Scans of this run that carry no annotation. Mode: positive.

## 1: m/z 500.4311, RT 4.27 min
62.9860 12
100.1134 100
373.9660 38
374.9579 53
387.0119 39
465.2842 43

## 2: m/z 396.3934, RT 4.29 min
55.0568 7
57.0715 3
59.0622 39
71.0874 5
73.0638 3
101.0592 4
113.1322 6
149.0225 100
187.9147 2
249.0746 13
261.1472 16
309.0438 9
336.3209 7
361.2381 5
379.1879 3
379.2080 30
379.3038 11
396.3918 40

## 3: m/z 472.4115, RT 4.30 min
59.0638 42
100.1115 14
195.0342 7
338.1994 23
338.2486 19
338.2662 3
341.2943 9
351.2569 6
352.2597 38
352.2827 9
412.2823 48
413.2513 3
440.2902 3
455.3755 10
472.4164 100

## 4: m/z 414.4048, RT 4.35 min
59.0631 100
88.0747 6
100.1139 8
146.8729 3
232.9837 20
233.9896 15
293.0021 13
294.0077 20
294.0303 2
297.2091 3
301.1349 7
302.1468 8
379.2151 2
379.3539 3
397.3011 2
397.3384 6
414.4039 68

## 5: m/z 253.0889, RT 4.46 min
59.0631 48
116.9683 64
134.9788 7
152.9895 3
195.0363 100
253.0891 11

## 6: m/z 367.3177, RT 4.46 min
59.0628 8
59.0749 3
116.9703 1
121.1081 1
187.1559 1
195.0372 3
280.0963 2
307.9826 2
309.0417 17
367.3196 100

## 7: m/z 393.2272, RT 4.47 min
71.0866 9
116.9694 21
149.0242 100
150.0291 58
151.0307 28
195.0353 41
272.9396 12
281.1626 6
334.3008 19
351.3345 20
393.2214 28

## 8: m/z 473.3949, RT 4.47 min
59.0640 94
116.9684 13
195.0367 94
237.0863 17
279.0973 59
413.2745 28
473.3883 100

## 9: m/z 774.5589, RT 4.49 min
184.0736 35
339.2931 2
437.3253 18
562.4267 16
580.4293 100
714.2448 3
738.3386 3
756.5214 12
756.5555 57
774.5617 86

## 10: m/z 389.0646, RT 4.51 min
116.9682 35
134.9787 4
195.0362 100
329.0092 2
371.0539 18
389.0652 5

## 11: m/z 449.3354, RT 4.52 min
59.0622 100
116.9677 6
195.0352 22
255.2035 3
388.9766 6
431.0283 4

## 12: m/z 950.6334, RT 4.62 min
203.1042 1
259.1687 42
471.2408 1
527.3101 1
545.3189 1
583.3644 1
637.3932 2
639.4143 3
691.3472 1
747.4011 1
785.4600 3
803.4707 6
803.4966 2
841.4818 1
841.5206 4
859.5284 11
897.5813 8
897.6472 1
915.5671 2
915.5936 6
915.6314 1
950.6278 100

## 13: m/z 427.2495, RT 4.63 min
88.0763 2
89.0809 1
90.0835 2
164.9870 13
179.0008 31
180.9796 2
194.9967 5
195.0334 1
205.0256 1
219.0311 1
232.9863 1
247.0624 14
261.0786 5
324.9119 2
329.1350 4
339.3351 1
345.1549 1
410.3992 2
427.2504 100

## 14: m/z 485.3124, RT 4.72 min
351.2568 100
369.2682 12
407.2813 3
425.2936 14
485.3143 84

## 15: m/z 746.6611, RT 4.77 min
125.1072 4
184.0729 12
360.3214 45
409.3284 100
566.5445 2
605.5306 3
605.5512 7
631.5604 4
746.6642 7

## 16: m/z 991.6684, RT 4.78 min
59.0618 2
370.3623 13
371.2906 3
371.3063 1
371.3689 8
409.3195 1
565.2284 2
621.3003 15
621.3267 5
622.3184 5
638.3396 4
643.3013 7
721.4219 5
974.6500 1
991.6638 100

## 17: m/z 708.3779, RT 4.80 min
88.0772 11
509.1864 2
565.2507 1
621.3108 13
708.3785 100

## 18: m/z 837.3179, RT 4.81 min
217.0181 21
643.2914 90
837.3186 100

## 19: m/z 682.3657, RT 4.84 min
59.0624 4
279.1138 2
280.1197 2
335.1751 4
336.1806 3
454.1230 3
509.1872 9
510.1893 20
565.2465 4
566.2521 19
621.3133 12
622.3104 100
623.3228 5
682.3688 73

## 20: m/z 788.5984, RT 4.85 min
184.0731 99
335.2572 19
337.2739 100
339.2900 25
594.4510 32
599.4984 9
603.5369 92
608.5538 4
621.3092 7
638.3284 4
728.4859 22
729.4662 5
735.4971 11
753.4827 4
753.5117 7
770.5826 6
770.6068 4
771.5214 38
786.0815 4

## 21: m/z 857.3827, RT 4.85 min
116.9685 2
195.0352 18
237.0823 100
672.5035 20
857.3870 44

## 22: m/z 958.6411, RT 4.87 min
335.1766 2
338.3433 5
509.1868 9
565.2461 10
621.3103 100
958.6429 51

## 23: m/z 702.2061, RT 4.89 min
73.0481 2
147.0651 1
149.0457 2
207.0327 5
221.0874 2
223.0638 12
265.0250 2
266.9986 13
268.9736 1
281.0513 20
285.0127 2
297.0827 10
315.0955 4
324.9802 2
341.0201 26
353.9526 2
355.0704 66
359.0400 2
371.1023 58
429.0909 35
445.1208 39
503.0962 2
503.1190 2
519.1311 5
617.4484 4
643.2923 51
643.3472 1
644.2960 31
667.1765 15
683.5651 2
685.1837 3
702.2145 100

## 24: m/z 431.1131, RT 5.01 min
116.9673 16
134.9786 2
195.0352 59
237.0831 100
431.1092 7

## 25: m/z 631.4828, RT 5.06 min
59.0626 8
149.0748 1
195.0390 1
253.0979 2
366.3331 2
443.3694 20
468.3949 1
555.4205 8
572.3640 1
572.3936 1
573.4338 11
595.4091 3
629.4558 1
631.4792 100

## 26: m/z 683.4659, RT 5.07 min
59.0628 6
59.0713 2
146.9841 1
371.0587 4
384.2441 6
409.2565 1
488.9555 1
488.9868 1
493.3855 2
494.3908 10
563.2930 1
623.3265 8
683.4603 100

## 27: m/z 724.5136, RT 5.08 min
100.1134 6
184.0745 2
339.2900 2
344.1401 1
505.3993 1
519.4418 2
541.4252 2
583.5036 2
625.3851 3
625.4090 2
627.1636 2
665.4114 4
683.2337 7
683.2621 2
724.5131 100

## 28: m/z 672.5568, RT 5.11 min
119.0845 1
149.0748 1
157.0973 1
195.0355 3
227.1812 1
236.1720 1
253.1939 2
307.2439 3
317.2213 1
325.2401 1
335.2366 3
353.2476 4
366.3347 4
371.2676 1
386.3145 1
387.3020 1
396.2865 1
414.3014 6
415.2818 1
432.3107 24
443.3673 20
519.3609 1
520.3585 1
521.3650 3
555.4149 8
555.4352 2
559.0548 1
573.2307 2
573.4243 9
577.0657 1
619.5248 1
637.5190 1
655.4526 4
655.5304 2
663.9126 1
672.5558 100

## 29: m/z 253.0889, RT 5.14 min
59.0628 53
88.9380 3
114.9523 4
116.9682 76
134.9784 7
152.9884 3
195.0363 100
253.0920 11

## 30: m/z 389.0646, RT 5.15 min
116.9684 29
134.9785 4
195.0362 100
371.0552 20
389.0636 7

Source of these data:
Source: Mus musculus
Strain: BKS (C57BLKS/J)
Material: sciatic nerve
Method: QTOF positive mode
Treatment: control diet
Time: 36 weeks of age
Genotype: db/+ heterozygote
Study: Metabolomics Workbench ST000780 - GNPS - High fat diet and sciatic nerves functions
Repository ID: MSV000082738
